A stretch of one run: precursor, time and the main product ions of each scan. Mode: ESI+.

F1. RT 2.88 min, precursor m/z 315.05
64.015 85
121.029 132
134.036 34
165.055 20
167.034 66
180.005 29
189.055 72
193.050 24
195.029 999
196.032 44
198.016 121
199.039 32
213.039 626
214.043 40
217.049 74
245.044 26
259.060 130
260.064 22
272.031 141
287.055 389
288.058 32
300.026 28
315.050 544

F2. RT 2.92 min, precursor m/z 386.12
63.975 83
103.054 97
131.049 245
132.057 75
147.044 75
149.024 59
149.059 70
160.052 90
161.059 74
165.054 70
167.070 100
176.047 98
177.018 140
177.054 135
178.062 99
179.034 420
179.070 121
180.078 417
189.018 60
191.070 762
192.078 367
203.034 67
221.044 999
222.048 67
249.039 365
337.071 64
357.096 152
369.097 115

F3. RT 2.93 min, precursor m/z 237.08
55.935 101
148.052 83
163.040 59
166.062 51
169.933 65
175.039 53
176.047 521
177.051 48
178.062 217
179.067 25
181.086 80
183.912 133
191.034 367
192.039 52
193.050 370
194.055 83
201.923 68
203.034 35
203.939 55
204.042 366
205.046 36
207.029 407
208.033 39
209.081 79
213.923 179
221.044 65
222.052 999
223.056 96

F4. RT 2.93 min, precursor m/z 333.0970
107.049 250
135.044 20
165.055 27
167.034 54
182.021 64
193.049 424
194.053 31
196.037 52
197.044 999
198.048 68
200.031 33
211.060 53
227.070 24
239.054 24
255.065 84
256.073 217
257.044 38
257.076 27
259.096 363
260.100 45
271.060 31
272.068 129
286.083 52
287.090 55

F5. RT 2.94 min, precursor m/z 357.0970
105.070 36
119.049 39
130.041 25
131.049 41
133.065 63
137.060 30
146.036 97
147.044 106
148.052 45
149.023 82
150.067 20
161.060 999
162.067 209
163.074 22
177.018 38
178.026 23
179.034 413
180.036 25
255.066 24
259.097 21
324.063 24
327.087 59
339.086 123

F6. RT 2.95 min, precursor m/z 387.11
103.054 35
114.091 42
131.049 117
132.057 27
147.044 56
149.024 25
160.052 40
161.059 33
167.070 50
173.060 34
176.047 45
177.018 31
177.054 51
178.062 46
179.034 167
179.070 37
180.078 110
191.070 408
192.078 157
203.034 25
221.044 999
222.048 176
249.039 287
250.043 73
341.101 30
357.096 44
369.096 51
387.105 35

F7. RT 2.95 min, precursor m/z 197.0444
136.016 101
137.024 17
153.018 19
154.026 151
164.010 86
181.013 15
182.021 604
183.024 35
197.044 999

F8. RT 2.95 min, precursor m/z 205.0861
103.055 23
115.054 88
117.070 416
118.073 25
145.065 999
146.068 78
155.060 170
161.060 63
173.060 588
174.063 55
190.062 123
205.086 70

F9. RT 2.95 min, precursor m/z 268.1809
74.097 999
75.100 31
175.123 126
195.092 473
196.095 35
268.181 150

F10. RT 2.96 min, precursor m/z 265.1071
63.974 130
117.070 123
145.065 458
146.068 32
155.061 42
159.081 40
173.060 999
174.064 92
187.075 66
190.062 243
191.068 43
203.071 143
205.086 311
217.086 476
218.090 53
221.044 79

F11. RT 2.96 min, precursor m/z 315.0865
63.920 86
165.055 125
167.034 140
193.050 999
194.053 79
195.029 759
197.044 234
198.016 104
199.074 58
208.052 73
213.039 475
227.071 61
236.047 53
241.050 58
254.058 87
255.064 121
256.073 570
257.045 146
259.096 665
260.100 63
269.080 186
271.061 106
272.068 293
282.052 60
286.083 77
287.091 56
300.063 62
315.086 253

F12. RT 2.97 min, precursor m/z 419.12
105.070 60
131.049 47
133.065 105
134.068 61
151.039 67
152.042 45
161.060 325
162.063 193
163.039 46
167.070 236
168.073 117
177.055 92
178.061 63
179.034 895
179.068 47
180.037 697
180.078 91
181.038 67
181.050 99
181.082 67
191.070 114
192.077 205
193.048 53
193.082 189
194.089 47
207.029 999
208.032 894
209.033 169

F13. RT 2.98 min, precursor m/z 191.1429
63.980 111
67.055 113
71.050 215
81.070 73
85.065 136
93.070 92
95.050 120
95.086 110
105.070 176
107.086 488
109.065 145
109.101 715
119.085 90
121.065 97
121.101 439
123.080 156
131.049 87
131.085 387
132.057 91
133.101 325
135.080 576
145.101 110
147.117 195
149.096 115
149.132 161
158.109 78
173.132 489
191.143 999

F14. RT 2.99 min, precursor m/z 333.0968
107.049 271
165.054 30
167.034 67
182.021 54
193.049 356
196.037 49
197.044 999
198.048 66
200.031 35
211.060 43
213.039 303
216.027 26
225.039 45
255.064 53
256.073 213
257.044 42
259.096 342
260.100 34
272.067 134
286.083 47
287.090 56

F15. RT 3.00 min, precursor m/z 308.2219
81.070 11
262.216 17
290.211 425
291.215 52
308.222 999

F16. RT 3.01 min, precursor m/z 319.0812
121.028 782
122.032 29
125.023 33
134.036 30
143.034 76
160.052 27
161.059 65
171.044 164
173.060 93
175.075 40
189.054 37
203.070 999
204.073 90
216.041 254
217.048 64
231.065 649
232.068 57
241.049 22
244.036 110
245.043 27
259.060 51
262.047 28
272.031 52
277.071 84
287.055 919
288.058 90
301.070 64
319.081 512

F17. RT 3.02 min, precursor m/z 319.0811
121.028 851
122.032 96
125.023 41
134.036 35
143.034 90
160.051 45
161.059 80
171.043 170
172.047 35
173.059 95
175.075 50
189.054 42
203.070 999
204.073 255
216.041 259
217.047 94
231.065 573
232.068 166
244.036 120
245.041 39
259.059 48
262.047 36
272.031 54
277.070 70
287.055 759
288.058 246
301.070 50
319.081 375

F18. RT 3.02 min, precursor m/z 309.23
114.092 20
262.216 46
290.211 999
291.215 290
292.222 24

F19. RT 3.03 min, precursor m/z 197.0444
136.015 122
137.024 22
153.018 13
154.026 119
164.010 114
182.021 618
183.024 36
197.044 999

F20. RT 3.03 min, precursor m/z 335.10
107.049 598
108.053 355
135.044 52
167.034 89
168.037 79
182.021 77
183.024 62
193.049 612
194.053 792
195.055 182
197.044 908
198.048 999
199.049 268
211.059 53
212.063 55
228.073 55
256.070 251
257.076 611
258.048 104
258.079 180
259.097 208
260.100 975
261.102 261
272.065 155
273.071 362
274.073 113
287.087 173
288.093 169

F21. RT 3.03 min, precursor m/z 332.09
107.049 456
121.028 24
134.036 26
135.044 41
153.054 27
165.054 39
167.034 81
182.021 52
185.044 31
193.049 702
196.036 54
197.044 999
199.075 21
200.031 31
211.059 59
227.070 32
239.054 25
255.065 97
256.073 380
257.044 57
259.096 609
271.060 41
272.067 240
286.083 103
287.091 88
315.086 26

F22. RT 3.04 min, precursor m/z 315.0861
63.975 26
107.049 31
121.029 22
153.055 31
165.055 107
167.034 53
193.049 999
194.053 64
197.044 97
199.075 48
216.078 31
227.070 68
231.101 22
241.049 69
241.085 30
255.065 85
256.073 565
257.044 130
257.076 54
259.096 621
260.100 62
271.060 102
272.067 265
273.070 30
286.083 92
287.089 26
300.062 29
315.086 79

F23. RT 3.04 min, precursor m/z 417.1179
105.070 42
107.049 46
114.092 57
133.065 81
149.060 43
151.039 45
160.052 35
161.060 246
163.039 44
167.070 142
177.054 58
178.062 40
179.034 805
180.037 52
180.078 42
191.070 81
192.078 188
193.049 37
193.085 41
207.029 999
208.032 89
209.044 38
332.047 47
347.071 72
348.074 36
360.041 39
375.065 151
376.069 86

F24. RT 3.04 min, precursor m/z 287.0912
107.049 37
121.028 27
149.023 31
153.054 35
165.055 68
167.034 50
193.049 999
194.053 75
195.091 47
199.075 60
212.047 29
215.070 40
216.077 42
227.070 88
228.076 20
231.101 38
241.049 80
241.086 34
255.065 121
256.073 619
257.044 34
257.076 68
259.096 753
260.099 86
271.060 80
272.065 57
287.090 29

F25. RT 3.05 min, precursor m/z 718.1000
268.973 289
271.960 227
315.086 468
342.989 225
348.027 211
359.019 402
362.007 328
370.983 382
387.015 702
390.972 307
400.993 274
404.986 676
405.995 566
416.950 225
417.959 343
431.976 636
432.984 999
450.996 221
459.971 625
460.977 256
474.994 409
506.999 333
522.022 374
523.031 269
534.992 326
550.018 789
568.028 615
583.051 291

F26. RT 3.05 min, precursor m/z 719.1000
255.064 191
268.973 253
271.960 241
315.085 360
359.021 277
370.983 174
371.990 175
387.015 456
388.021 196
390.972 311
400.994 185
404.984 321
405.994 490
416.951 197
417.958 356
431.976 450
432.984 999
433.988 210
450.997 242
459.971 264
460.976 226
507.000 261
522.024 213
534.994 372
550.019 559
551.023 244
568.028 522
583.050 192

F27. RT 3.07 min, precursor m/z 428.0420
114.091 105
255.065 118
316.004 30
326.995 29
328.973 40
331.026 24
334.014 25
342.990 41
343.997 105
345.003 20
359.021 999
360.024 133
362.008 215
363.011 25
369.004 38
370.985 21
371.993 51
387.016 93
405.026 37

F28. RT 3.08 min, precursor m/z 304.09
107.049 27
119.049 23
147.044 291
148.047 56
183.029 999
184.032 178
304.089 62

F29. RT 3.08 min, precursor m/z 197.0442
136.015 123
137.023 18
154.026 132
164.010 86
182.021 650
183.024 36
197.044 999

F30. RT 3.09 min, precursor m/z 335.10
107.049 599
108.053 317
121.028 121
167.034 82
168.037 63
182.021 146
186.047 56
193.049 556
194.053 720
195.055 142
197.044 877
198.048 999
199.049 250
200.031 169
201.035 52
219.065 230
256.071 230
257.076 501
258.048 106
258.079 171
259.097 194
260.100 928
261.102 237
272.065 126
273.071 360
274.073 93
287.087 174
288.094 151

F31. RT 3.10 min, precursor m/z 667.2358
114.092 76
176.045 23
203.068 55
205.047 95
249.073 21
425.121 274
426.121 40
440.144 999
441.148 124
453.153 24
667.232 107

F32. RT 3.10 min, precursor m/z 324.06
55.055 27
67.055 33
79.055 29
81.070 41
83.086 31
97.102 95
107.086 32
109.065 46
114.092 29
119.086 27
121.102 33
125.096 42
135.081 22
163.072 28
202.995 999
204.001 296
221.006 141
259.076 30
291.102 30

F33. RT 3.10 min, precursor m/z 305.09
107.049 35
108.053 26
119.050 25
120.053 27
123.044 25
147.044 271
148.047 325
149.050 41
183.029 973
184.032 999
185.033 287
305.092 93

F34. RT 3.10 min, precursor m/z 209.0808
55.018 129
64.014 128
75.045 111
85.029 84
91.055 147
93.034 291
93.070 178
95.050 84
97.065 77
103.055 101
106.042 551
107.050 54
121.065 655
122.068 55
125.060 230
134.036 67
139.075 55
149.060 999
150.063 89
153.055 76
153.091 152
163.075 61
177.054 342
181.086 147
185.927 117
191.070 62
203.938 320
209.080 111

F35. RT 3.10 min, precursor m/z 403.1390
107.049 107
114.092 122
131.049 145
132.057 179
133.028 172
133.065 94
137.060 362
147.044 134
149.060 101
160.052 225
161.023 135
161.060 406
163.039 69
165.055 759
166.058 62
167.070 228
177.055 224
179.071 89
180.078 177
182.094 70
191.070 181
192.078 999
193.050 186
193.083 77
231.065 75
235.076 86
280.072 62
353.103 110

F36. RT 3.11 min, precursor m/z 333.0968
107.049 443
135.044 46
153.054 30
165.055 38
167.034 92
182.020 51
193.049 660
194.053 54
196.036 58
197.044 999
198.048 57
199.076 23
200.031 25
211.060 59
255.065 93
256.073 353
257.044 59
257.077 26
259.096 622
260.100 62
271.058 43
272.067 235
286.083 87
287.090 74
315.085 30

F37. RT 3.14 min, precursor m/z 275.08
107.049 21
119.049 42
120.053 42
123.044 44
124.047 37
147.044 531
148.047 744
149.049 96
153.018 999
154.021 904
155.023 202
171.028 26
172.032 26
190.058 22
275.081 203

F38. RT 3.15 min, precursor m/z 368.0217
208.952 21
222.969 31
226.964 357
227.965 20
240.979 35
244.974 232
271.005 33
299.000 35
302.995 23
326.995 230
327.998 24
345.005 999
346.009 113
363.016 459
364.020 61
368.022 21

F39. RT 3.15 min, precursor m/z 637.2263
114.092 79
147.044 28
175.037 26
395.111 104
409.129 20
410.134 316
411.139 56
425.122 293
426.125 52
440.145 999
441.148 146
637.225 170

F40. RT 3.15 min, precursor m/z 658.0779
63.947 47
119.049 38
147.044 846
148.048 41
357.006 52
374.946 59
375.017 195
376.959 76
387.915 94
388.996 21
393.027 72
402.939 999
403.942 107
405.926 86
420.950 26
459.016 32
479.979 62
480.984 29
487.010 40
495.002 125
497.018 85
503.043 147
504.046 27
507.970 61
522.997 366
524.001 62
541.005 36
658.080 44

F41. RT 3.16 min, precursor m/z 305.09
147.044 126
148.048 145
168.005 152
169.009 126
170.010 31
183.029 931
184.032 999
185.034 272
186.016 42
187.019 36
305.092 54

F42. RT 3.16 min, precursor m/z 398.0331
147.044 80
238.964 74
240.943 49
254.959 71
256.974 412
258.000 41
270.955 51
274.985 234
313.987 27
317.983 26
323.972 30
341.983 999
342.986 146
344.968 56
345.975 36
355.961 35
357.006 257
358.011 40
359.993 320
360.998 50
370.985 48
373.973 57
375.017 875
376.020 143
378.004 40
388.996 119
393.027 338
394.031 57

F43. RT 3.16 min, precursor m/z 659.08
119.049 48
147.044 976
148.048 126
357.005 52
374.945 76
375.016 229
376.020 69
376.960 66
387.915 129
393.027 76
402.939 999
403.942 285
404.944 32
405.926 84
420.951 32
479.978 63
480.983 43
487.013 38
495.002 121
496.004 56
497.016 95
498.020 37
503.043 122
504.046 61
507.972 70
508.973 33
522.997 293
523.999 160

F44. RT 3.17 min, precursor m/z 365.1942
91.999 11
105.963 11
160.958 10
184.861 10
185.042 26
203.053 104
328.044 68
343.009 15
361.078 27
365.195 999

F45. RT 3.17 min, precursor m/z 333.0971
107.050 279
135.044 26
147.045 60
165.055 23
167.035 52
182.022 36
183.028 21
193.050 416
194.054 29
196.037 32
197.045 641
198.017 81
198.049 47
200.032 31
211.061 34
213.040 999
214.043 54
216.027 145
255.066 60
256.074 269
257.045 41
259.097 422
260.102 48
272.069 140
286.084 65
287.092 68
315.087 21
315.196 23

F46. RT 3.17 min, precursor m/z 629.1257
63.918 180
147.044 686
148.048 120
345.007 279
346.011 73
363.017 116
372.929 130
390.942 51
464.993 50
467.006 60
473.036 64
492.987 403
493.991 182
507.055 92
508.061 103
511.000 49
521.068 999
522.070 141
571.086 108
585.100 380
586.106 105
597.102 93
598.078 55
599.077 128
613.094 977
614.101 991
615.107 169
629.127 916

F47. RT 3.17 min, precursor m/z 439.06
137.060 37
147.044 70
238.964 32
256.975 120
298.949 114
341.983 419
342.988 122
357.006 181
358.008 37
359.994 124
370.985 95
375.017 999
376.020 140
382.987 22
388.997 210
389.999 26
393.028 482
394.031 39
398.035 29

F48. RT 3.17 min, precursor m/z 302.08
147.044 138
168.006 131
183.029 999
186.016 33

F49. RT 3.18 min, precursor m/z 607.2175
209.045 37
395.112 212
410.135 999
411.138 138
607.218 148

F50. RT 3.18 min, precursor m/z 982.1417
188.980 457
204.003 21
206.991 85
309.038 999
310.041 94
324.061 149
530.963 38
545.987 84
623.026 25
637.039 20
650.018 33
651.021 316
652.025 50
658.080 22
664.029 26
665.038 46
666.045 450
667.049 88
681.066 33

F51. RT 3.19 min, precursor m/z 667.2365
203.069 52
205.048 111
219.063 44
249.072 21
425.121 244
426.124 22
440.145 999
441.149 138
667.236 85

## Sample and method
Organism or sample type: Euphorbiaceae
Mass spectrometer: Q-Exactive Plus
Preparation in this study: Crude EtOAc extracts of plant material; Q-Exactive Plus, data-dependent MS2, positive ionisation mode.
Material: plant crude extract
Method: Q-Exactive Plus, ddMS2, positive mode
Extract: ethyl acetate
Setting: New Caledonia
Project: New Caledonian Euphorbiaceae part1
Repository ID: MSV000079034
